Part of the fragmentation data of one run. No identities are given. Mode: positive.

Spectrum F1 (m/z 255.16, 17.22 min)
MAJOR (> 10 %) at m/z 182.9936	201.0431	237.1333.
MINOR (≤ 10 %) at m/z 129.0646	199.1228	209.0426	211.2506	213.1583	219.1812	227.1387.

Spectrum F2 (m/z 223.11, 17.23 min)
MAJOR (> 10 %) at m/z 163.0096	172.0766	177.0152	205.0629.
MINOR (≤ 10 %) at m/z 151.0979.

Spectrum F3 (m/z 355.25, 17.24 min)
MAJOR (> 10 %) at m/z 309.1223	319.1098	337.0973.
MINOR (≤ 10 %) at m/z 291.3602	310.1183	313.3032	327.1337	338.2061.

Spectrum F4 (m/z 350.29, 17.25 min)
MAJOR (> 10 %) at m/z 232.1568	304.2405	305.1288	332.0980	333.1127.
MINOR (≤ 10 %) at m/z 200.2086	233.1099	288.2345	290.1524	291.1282	314.0875	315.1402	318.2310	322.2282.

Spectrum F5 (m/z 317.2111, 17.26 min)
MAJOR (> 10 %) at m/z 149.0303	175.0441	253.1475	271.1201	299.0939.
MINOR (≤ 10 %) at m/z 189.0908	211.1173	215.0779	243.1745	261.0428.

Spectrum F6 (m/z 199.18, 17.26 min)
MAJOR (> 10 %) at m/z 82.9693	97.0390	114.9727	120.9964	122.1660	139.1072	153.0532	156.9189	158.1837	163.1107	170.9411	181.0466	182.0210.
MINOR (≤ 10 %) at m/z 68.9242	98.0366	100.1356	108.0588	110.9300	138.0421	143.1481	178.1121	184.0692.

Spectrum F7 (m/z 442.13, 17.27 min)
MAJOR (> 10 %) at m/z 369.1360	379.0129	395.2521	397.2176	398.2125	405.1858	406.1852	423.1653	424.1729	424.9544.
MINOR (≤ 10 %) at m/z 273.1260	296.1385	320.3340	337.3478	339.2989	378.1196	381.0780	387.3478	413.4746	414.1879	427.0149	433.3374.

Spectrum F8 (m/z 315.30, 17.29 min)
MAJOR (> 10 %) at m/z 158.0896	269.1256	297.0387.

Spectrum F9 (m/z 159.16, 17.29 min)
MAJOR (> 10 %) at m/z 102.0473	102.9899.
MINOR (≤ 10 %) at m/z 116.0153.

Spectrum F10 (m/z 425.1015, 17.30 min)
MAJOR (> 10 %) at m/z 379.1046	380.1016	381.1287	397.1523	398.1445	407.1397.
MINOR (≤ 10 %) at m/z 361.1873	363.0940	364.0944	392.2799	406.2940.

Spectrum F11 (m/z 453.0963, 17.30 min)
MAJOR (> 10 %) at m/z 407.0758	408.0612	417.0146	435.1283	436.1333.
MINOR (≤ 10 %) at m/z 434.2002.

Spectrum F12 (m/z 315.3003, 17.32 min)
MAJOR (> 10 %) at m/z 158.0902	159.1241	175.0795	271.0926	298.0986.
MINOR (≤ 10 %) at m/z 149.1344	189.0961	299.0102.

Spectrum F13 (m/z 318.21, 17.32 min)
MAJOR (> 10 %) at m/z 254.1794	272.1340	300.1804.
MINOR (≤ 10 %) at m/z 149.0130	150.1107	175.0570	176.1040	216.0663	244.1242	262.1852	271.2394	301.1487.

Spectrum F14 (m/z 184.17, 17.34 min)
MAJOR (> 10 %) at m/z 112.0550	128.0059	166.0768.
MINOR (≤ 10 %) at m/z 69.9075	110.0682	124.1032	142.0685.

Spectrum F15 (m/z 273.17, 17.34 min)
MAJOR (> 10 %) at m/z 227.1079	237.0389	255.1448.
MINOR (≤ 10 %) at m/z 199.0624	201.0639	202.9653	212.9712	219.0956	231.2045	245.0451.

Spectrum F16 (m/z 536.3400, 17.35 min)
MAJOR (> 10 %) at m/z 273.1514	473.2424	518.0527.
MINOR (≤ 10 %) at m/z 401.2308	519.0993.

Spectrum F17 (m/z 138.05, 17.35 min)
MAJOR (> 10 %) at m/z 81.9897	96.0548	96.8759	110.0673	110.8916	120.1328	121.0275.

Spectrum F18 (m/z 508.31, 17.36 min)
MAJOR (> 10 %) at m/z 473.2109	489.9202	491.1299.
MINOR (≤ 10 %) at m/z 472.6679.

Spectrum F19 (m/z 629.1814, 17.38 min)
MAJOR (> 10 %) at m/z 411.4013	437.2302	497.4267	501.4844	542.1262	568.2919	569.3690	585.1069	593.2388	594.1985	597.4039	598.1065	611.1559	611.9974	613.0444.
MINOR (≤ 10 %) at m/z 472.3204	487.3920	493.3118	529.2961	566.9481	584.1349	586.3710.

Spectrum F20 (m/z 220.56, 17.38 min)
MAJOR (> 10 %) at m/z 123.0880	161.0815	162.0441	165.1432	174.1654	175.1677	176.0810	177.0824	178.1245	179.0913	192.2252	193.2046	202.0943	203.0152	205.0466.
MINOR (≤ 10 %) at m/z 94.0296	132.9994	148.9693	163.0165	164.0955	203.8811	205.9255.

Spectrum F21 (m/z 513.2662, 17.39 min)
MAJOR (> 10 %) at m/z 241.0496	295.1340	441.2852	495.1171.
MINOR (≤ 10 %) at m/z 205.1360	296.2127.

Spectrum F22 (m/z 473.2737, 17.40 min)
MAJOR (> 10 %) at m/z 183.0436	200.9966	255.1413	273.1096	401.1845	455.1474.
MINOR (≤ 10 %) at m/z 327.1175	437.1227	456.1383.

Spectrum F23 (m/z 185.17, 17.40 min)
MAJOR (> 10 %) at m/z 111.9934	113.0295	127.9854	129.0097	167.1137	185.1687.
MINOR (≤ 10 %) at m/z 55.9070	69.9426	109.9986	110.9847	123.9780	125.0131	143.0077	166.1521.

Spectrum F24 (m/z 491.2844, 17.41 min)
MAJOR (> 10 %) at m/z 445.0733	455.1623	473.0882.
MINOR (≤ 10 %) at m/z 427.2743	431.2339	447.0730	463.1270	473.8951.

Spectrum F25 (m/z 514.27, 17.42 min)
MAJOR (> 10 %) at m/z 241.0502	295.1581	296.1760	441.2090	442.2844	496.2776.
MINOR (≤ 10 %) at m/z 205.0635	242.0748.

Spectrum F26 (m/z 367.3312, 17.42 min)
MAJOR (> 10 %) at m/z 184.0865	331.1220	349.1574.
MINOR (≤ 10 %) at m/z 321.0938	350.0327.

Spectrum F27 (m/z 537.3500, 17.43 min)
MAJOR (> 10 %) at m/z 273.1362	473.1843	474.1370.
MINOR (≤ 10 %) at m/z 274.1992	401.2051	519.0038.

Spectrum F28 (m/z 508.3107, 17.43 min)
MAJOR (> 10 %) at m/z 473.1181	474.1492	491.1126	492.1399.

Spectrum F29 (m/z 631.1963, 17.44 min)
MAJOR (> 10 %) at m/z 503.2788	594.5175	595.1462	612.9993.
MINOR (≤ 10 %) at m/z 305.1592	432.8313	525.3289	541.5773	585.2188	586.4203	596.2170	611.9253	614.1754.

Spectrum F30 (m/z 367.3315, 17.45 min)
MAJOR (> 10 %) at m/z 184.0997	185.1603	323.1147	332.1200	349.9753	351.0859.
MINOR (≤ 10 %) at m/z 305.0743	322.0158	325.3113	332.9011	340.1219.

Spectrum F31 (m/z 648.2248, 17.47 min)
MAJOR (> 10 %) at m/z 594.3242	612.5266	613.2624	616.9198	629.1742	630.1144	631.0936.
MINOR (≤ 10 %) at m/z 305.2317	323.1261	480.1250	560.2340	568.3818	586.2762	595.1141	601.8170	602.6140	603.4252	620.4022.

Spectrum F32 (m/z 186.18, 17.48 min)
MAJOR (> 10 %) at m/z 112.0013	112.9511	114.0116	126.0121	129.0304	130.0809	144.0798	166.1840	168.0720.
MINOR (≤ 10 %) at m/z 69.9221	70.9083	109.9798	110.8860	124.0700	124.9928	128.1592	142.1038	158.1267.

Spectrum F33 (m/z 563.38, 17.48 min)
MAJOR (> 10 %) at m/z 389.1198	447.4233	505.4322	506.3593	517.1368	519.0292	526.8606	527.3829	545.0881	546.2628.
MINOR (≤ 10 %) at m/z 309.1245	376.3217	387.1225	440.2352	461.1960	471.4923	481.4723	491.1028	518.1343	520.4041	521.3981	547.2449.

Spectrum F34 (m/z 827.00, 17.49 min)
MAJOR (> 10 %) at m/z 309.2557	425.3537	444.0772	507.1579	535.4688	561.2276	572.2194	600.5792	675.4799	744.4218	762.1414	762.9812	767.2314	772.3304	773.6948	776.5804	782.1489	783.4764	790.1530	790.8165	808.3680	809.3900.

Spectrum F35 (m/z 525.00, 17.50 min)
MAJOR (> 10 %) at m/z 471.1401	479.2163	488.9925	506.2587	506.9998.
MINOR (≤ 10 %) at m/z 363.0378	412.9085	433.0271	434.0328	436.2237	461.0597	466.2233	467.1365	478.1823	481.4432	488.0034.

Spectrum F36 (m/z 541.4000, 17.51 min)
MAJOR (> 10 %) at m/z 497.0725	523.0475	524.1418.
MINOR (≤ 10 %) at m/z 175.1130	233.0399	290.8696	367.1565	395.1391	481.1909	481.9045	483.2381	494.8592	496.2135	504.4929	505.0946.

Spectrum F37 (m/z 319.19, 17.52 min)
MAJOR (> 10 %) at m/z 259.1080	273.0486	283.0358	301.1360.
MINOR (≤ 10 %) at m/z 227.0727	231.1645	245.1468	291.1518.

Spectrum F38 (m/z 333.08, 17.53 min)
MAJOR (> 10 %) at m/z 269.1957	287.1081	297.1427	315.1121.
MINOR (≤ 10 %) at m/z 143.9966	271.1084	273.1274	289.0753	305.1023	314.1505.

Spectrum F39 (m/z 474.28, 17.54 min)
MAJOR (> 10 %) at m/z 183.0417	201.0285	255.1321	273.1733	274.0968	401.1865	402.1781	455.1887	456.1376.
MINOR (≤ 10 %) at m/z 202.0178	256.2243	327.1096	456.9981.

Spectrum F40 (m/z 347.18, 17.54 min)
MAJOR (> 10 %) at m/z 214.2033	311.1171	329.0907.
MINOR (≤ 10 %) at m/z 257.2802	283.0207	285.1995	287.2132	301.1190	302.9736.

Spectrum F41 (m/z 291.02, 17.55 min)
MAJOR (> 10 %) at m/z 145.0361	163.0853	164.1281	231.1078	245.0608	255.0753	272.1058	273.1474.
MINOR (≤ 10 %) at m/z 94.9033	189.1840	197.1311	213.0141	217.0422	233.0797	246.0373	247.1586	248.0322	261.9846	263.0920.

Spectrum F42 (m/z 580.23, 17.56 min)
MAJOR (> 10 %) at m/z 303.2815	463.4683	473.0202	474.1306	479.7138	484.6787	507.6786	517.0471	533.9865	536.1894	543.4807	545.0623	561.3242	562.2808	563.2240.
MINOR (≤ 10 %) at m/z 394.3014	402.2367	423.4275	480.4399	516.2778	525.0284	534.9773.

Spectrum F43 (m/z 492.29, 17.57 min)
MAJOR (> 10 %) at m/z 379.1389	429.0987	433.2854	446.2448	446.9358	456.1249	456.9913	474.1072	475.1072.
MINOR (≤ 10 %) at m/z 304.1886	346.1531	365.2139	372.3816	378.0856	385.4470	410.4109	411.4775	417.0775	439.1339	482.8780.

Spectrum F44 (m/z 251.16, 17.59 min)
MAJOR (> 10 %) at m/z 191.0363	201.1048	205.0460	233.0724.
MINOR (≤ 10 %) at m/z 175.1450	176.9766	189.1382	207.1160	209.1494	215.1742	223.0577.

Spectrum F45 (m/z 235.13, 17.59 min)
MAJOR (> 10 %) at m/z 151.0093	165.0242	175.0603	179.0754	189.1048	191.1098	193.0711	217.0399.
MINOR (≤ 10 %) at m/z 106.9748	120.9774	134.9801	149.0295	161.0527	173.2065	177.1385	199.1664	207.0665.

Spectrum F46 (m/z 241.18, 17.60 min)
MAJOR (> 10 %) at m/z 205.1028	223.0572.
MINOR (≤ 10 %) at m/z 98.9861	163.0580	195.1747	198.9787	213.1576.

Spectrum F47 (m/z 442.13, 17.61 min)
MAJOR (> 10 %) at m/z 378.9666	396.8464	423.1417	424.1499	425.0375.
MINOR (≤ 10 %) at m/z 397.4024	405.0743	407.2051.

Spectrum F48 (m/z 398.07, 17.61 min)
MAJOR (> 10 %) at m/z 252.1243	379.1628	380.0020.
MINOR (≤ 10 %) at m/z 351.2336	352.1643	353.2086	361.2837	362.1883.

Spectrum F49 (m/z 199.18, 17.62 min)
MAJOR (> 10 %) at m/z 83.0337	83.9088	96.9407	122.0824	153.1024	157.0196	158.0290	171.1501	180.9693.
MINOR (≤ 10 %) at m/z 81.0393	95.9884	107.1046	111.9700	121.0503	123.0244	124.9851	142.1332	142.9843	154.0984	155.1381	166.9485	182.0014.

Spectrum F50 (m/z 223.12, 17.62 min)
MAJOR (> 10 %) at m/z 163.0352	172.0507	177.0164	205.0388.
MINOR (≤ 10 %) at m/z 148.9835	151.0085	181.0523.

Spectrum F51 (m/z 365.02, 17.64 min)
MAJOR (> 10 %) at m/z 124.9730	220.0596	306.8928	319.1095	322.9039	329.0162	346.2324	347.0304.
MINOR (≤ 10 %) at m/z 107.0221	194.9796	202.0178	236.9738	248.1054	305.0638	320.0751.

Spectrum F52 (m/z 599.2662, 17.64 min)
MAJOR (> 10 %) at m/z 355.1869	395.2208	413.1630	453.1822	580.4594	581.1884.
MINOR (≤ 10 %) at m/z 227.2198	267.0818	356.2140	414.1155	562.5699	563.2797	582.1780.

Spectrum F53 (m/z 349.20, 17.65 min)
MAJOR (> 10 %) at m/z 303.1848	313.2406	331.1414.
MINOR (≤ 10 %) at m/z 151.1320	193.0232	221.0538	289.2194	291.0009	307.2104	321.1979	330.1247	332.1498.

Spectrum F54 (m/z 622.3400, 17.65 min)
MAJOR (> 10 %) at m/z 373.2773	559.1416	604.1527.
MINOR (≤ 10 %) at m/z 431.3856	605.1118	612.7306.

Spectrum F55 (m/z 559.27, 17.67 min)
MAJOR (> 10 %) at m/z 187.0624	373.1366	413.1989	431.2346	501.3811	540.1099	541.1077	542.2870.
MINOR (≤ 10 %) at m/z 227.1019	450.7143	464.8241	494.8463	499.3008	513.2703	515.5024	522.9189	523.4379	541.6766.

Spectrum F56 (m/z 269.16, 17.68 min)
MAJOR (> 10 %) at m/z 165.0240	201.1077	251.0834.
MINOR (≤ 10 %) at m/z 147.0941	159.2096	223.1394	233.1408	241.2715.

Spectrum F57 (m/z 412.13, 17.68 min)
MAJOR (> 10 %) at m/z 290.7599	348.1167	348.8044	366.7555	393.2611	394.1455	395.1851.
MINOR (≤ 10 %) at m/z 366.0252.

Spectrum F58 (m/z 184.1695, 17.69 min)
MAJOR (> 10 %) at m/z 111.9780	128.0389	166.1053.
MINOR (≤ 10 %) at m/z 69.9632	109.9908	123.9540	142.0449.

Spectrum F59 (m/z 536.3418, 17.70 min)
MAJOR (> 10 %) at m/z 401.0856	473.1702	518.0741	519.1500.
MINOR (≤ 10 %) at m/z 273.0603.

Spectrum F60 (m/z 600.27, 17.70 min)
MAJOR (> 10 %) at m/z 227.1965	355.0659	356.1857	395.2280	396.2774	413.1151	414.1648	453.1488	454.1965	581.1799	582.1893.
MINOR (≤ 10 %) at m/z 209.0886	537.2705	554.3040	556.2719	583.1179.

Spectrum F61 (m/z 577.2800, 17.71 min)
MAJOR (> 10 %) at m/z 494.8604	505.3722	506.5620	513.1072	531.2606	532.9645	541.1675	558.3375	559.1149	560.1624.
MINOR (≤ 10 %) at m/z 391.0098	400.9330	415.2063	431.3588	457.2799	469.2555	477.1278	487.3213	489.3497	522.0690	523.0105	527.2747.

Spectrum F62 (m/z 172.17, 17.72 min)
MAJOR (> 10 %) at m/z 116.0080	130.0609.

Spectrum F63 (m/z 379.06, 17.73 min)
MAJOR (> 10 %) at m/z 201.1325	235.1233	250.9901	252.0475	333.1078	343.1020	360.0265	361.0764.
MINOR (≤ 10 %) at m/z 147.1175	159.1743	203.0876	233.0797	297.1436	315.1459	317.1175	319.2571	321.0660	323.1181	334.1296	351.0100.

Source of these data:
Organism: Ircinia campana
MS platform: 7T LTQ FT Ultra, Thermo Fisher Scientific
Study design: Dissolved organic matter in reef seawater was profiled to test how sponge metabolism changes its composition. Seawater entering (inhalant) and exiting (exhalent) two Caribbean sponge species was compared with off reef seawater.
Material: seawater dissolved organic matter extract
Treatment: exhalent seawater
Method: reverse phase LC, positive ESI, FT-ICR
Setting: near-shore hard bottom reef
Title: MetaboLights MTBLS281 - GNPS Sponge exhalent seawater contains a unique chemical profile of dissolved organic matter
Keywords: Coral reef sea water
